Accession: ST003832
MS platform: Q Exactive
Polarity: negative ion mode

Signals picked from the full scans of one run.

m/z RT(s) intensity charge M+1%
359.074 239 4.2e4 - -
341.100 239 4.0e4 - -
468.834 239 3.8e4 3 59
104.007 240 3.9e5 - -
103.000 240 9.5e4 - -
102.976 240 6.9e4 - -
363.052 240 5.5e4 - -
506.105 240 4.6e4 - -
606.099 240 4.6e4 - -
393.033 240 4.1e4 - -
263.058 240 3.9e4 - -
607.096 242 1.5e5 - -
105.008 242 1.0e5 - -
468.118 243 4.0e5 - -
365.080 243 3.1e5 - -
435.060 243 2.3e5 - -
505.101 243 2.2e5 - -
713.126 243 1.7e5 1 29
477.101 243 1.5e5 - -
75.027 243 1.1e5 - -
266.068 243 8.5e4 - -
712.129 243 5.0e4 - -
376.058 244 1.3e5 - -
478.102 244 7.8e4 - -
495.098 244 6.2e4 - -
608.099 244 4.4e4 - -
215.068 245 3.2e5 - -
153.991 245 9.7e4 - -
393.086 245 8.9e4 - -
409.028 245 7.7e4 - -
103.008 245 7.3e4 - -
504.105 245 6.4e4 - -
434.063 245 6.2e4 - -
265.148 245 6.1e4 - -
837.125 245 5.1e4 - -
193.025 245 4.4e4 - -
695.115 245 4.4e4 - -
441.053 245 4.2e4 - -
224.057 245 4.1e4 - -
117.015 246 9.7e4 - -
103.032 246 5.1e4 - -
436.064 246 4.0e4 - -
144.007 248 3.6e5 - -
116.986 248 7.6e4 - -
93.035 248 4.6e4 - -
314.042 248 4.5e4 - -
468.093 248 4.1e4 - -
450.109 248 4.0e4 - -
335.080 249 2.6e5 - -
88.988 249 1.1e5 - -
253.020 249 8.4e4 - -
655.138 249 7.2e4 - -
554.091 249 6.8e4 1 43
199.073 249 5.7e4 - -
89.022 251 1.4e5 - -
115.071 251 1.1e5 - -
75.011 251 1.0e5 - -
312.042 251 9.3e4 - -
205.160 251 5.0e4 - -
172.958 251 4.6e4 - -
313.038 252 3.3e5 - -
375.039 252 2.9e5 1 18
116.985 252 1.0e5 - -
147.019 252 6.0e4 - -
185.155 252 4.6e4 - -
681.098 254 8.4e4 - -
185.082 254 5.7e4 - -
516.069 254 5.5e4 - -
254.031 254 4.4e4 - -
146.025 254 4.3e4 - -
311.170 254 4.3e4 - -
553.086 255 2.7e5 - -
329.014 255 8.9e4 - -
552.089 255 7.2e4 - -
699.130 255 6.5e4 - -
364.059 255 4.6e4 - -
112.999 255 4.4e4 - -
243.013 256 1.9e5 - -
182.991 256 1.4e5 - -
151.004 256 9.1e4 - -
88.988 256 8.9e4 - -
886.559 256 6.6e4 - -
243.081 256 5.3e4 - -
112.004 256 5.0e4 - -
103.999 256 3.8e4 - -
651.126 256 3.8e4 - -
243.052 258 2.6e5 1 10
72.993 258 2.2e5 - -
117.015 258 1.5e5 - -
191.009 258 1.4e5 - -
176.029 258 9.1e4 - -
374.043 258 7.5e4 - -
575.070 258 6.8e4 - -
751.555 258 4.7e4 - -
303.036 258 4.4e4 - -
477.053 259 4.1e5 1 20
419.029 259 2.4e5 - -
517.065 259 1.7e5 1 25
433.025 259 1.7e5 1 21
510.083 259 1.6e5 - -
388.022 259 1.4e5 - -
303.054 259 8.0e4 - -
466.089 259 6.9e4 - -
418.032 259 6.8e4 - -
473.075 259 5.9e4 - -
462.070 259 5.5e4 - -
451.030 259 5.0e4 - -
275.059 259 4.8e4 - -
406.069 259 3.8e5 - -
221.042 259 7.8e4 - -
334.084 259 6.5e4 - -
145.051 259 6.1e4 - -
260.034 259 4.7e4 - -
325.185 259 4.3e4 - -
837.126 259 3.8e4 - -
74.001 261 1.8e5 - -
117.016 261 1.8e5 - -
210.987 261 1.6e5 - -
169.015 261 9.6e4 - -
220.944 261 6.3e4 - -
871.597 261 4.4e4 - -
361.041 262 7.0e4 - -
407.101 262 6.3e4 - -
112.999 262 4.5e4 - -
307.085 264 4.8e5 - -
396.052 264 8.1e4 - -
379.070 264 5.3e5 - -
89.022 264 1.4e5 - -
89.002 264 1.3e5 - -
306.089 264 1.3e5 - -
110.976 264 1.2e5 - -
423.048 264 1.0e5 - -
334.019 264 9.5e4 - -
152.981 264 8.2e4 - -
599.093 264 8.1e4 - -
335.064 264 7.9e4 - -
374.246 264 6.1e4 - -
205.160 264 5.7e4 - -
849.613 264 5.3e4 - -
98.967 264 3.8e4 - -
432.120 265 1.5e5 - -
91.029 265 1.2e5 - -
227.020 265 9.4e4 - -
156.076 265 7.0e4 - -
621.077 265 6.8e4 - -
868.578 265 6.4e4 - -
818.560 265 6.3e4 - -
100.986 265 5.8e4 - -
677.049 265 5.3e4 - -
147.019 265 5.2e4 - -
663.051 265 4.8e4 - -
420.033 265 4.7e4 - -
639.107 265 4.6e4 - -
467.056 265 4.6e4 - -
497.105 265 3.8e4 - -
412.074 265 3.7e4 - -
238.073 267 3.8e4 - -
223.035 267 2.7e5 - -
72.017 267 1.3e5 - -
170.092 267 1.2e5 - -
487.054 267 1.1e5 - -
380.073 267 9.0e4 - -
221.042 267 8.4e4 - -
221.040 267 7.8e4 - -
185.155 267 5.4e4 - -
250.057 267 5.3e4 - -
294.180 267 4.9e4 - -
566.091 267 4.5e4 - -
822.583 267 4.5e4 - -
221.019 268 9.5e4 - -
767.549 268 7.3e4 - -
742.543 268 5.8e4 - -
154.088 268 5.5e4 - -
422.048 270 4.7e5 - -
173.096 270 2.5e5 - -
117.015 270 1.8e5 - -
394.053 270 1.2e5 - -
446.077 270 5.8e4 - -
247.027 270 5.4e4 - -
308.088 270 5.4e4 - -
185.083 270 5.1e4 - -
334.048 270 5.1e4 - -
361.023 270 4.1e4 - -
480.082 271 4.4e4 - -
564.091 271 4.2e4 - -
381.032 271 2.7e5 - -
119.024 271 1.9e5 - -
117.016 271 1.6e5 - -
378.074 271 1.4e5 - -
221.019 271 1.3e5 - -
117.053 271 1.2e5 - -
137.036 271 1.1e5 - -
221.118 271 7.2e4 - -
175.042 271 6.5e4 - -
443.101 271 6.0e4 - -
261.043 271 4.9e4 - -
112.004 271 4.7e4 - -
204.024 271 4.0e4 - -
395.048 273 5.3e5 - -
411.085 273 2.6e5 - -
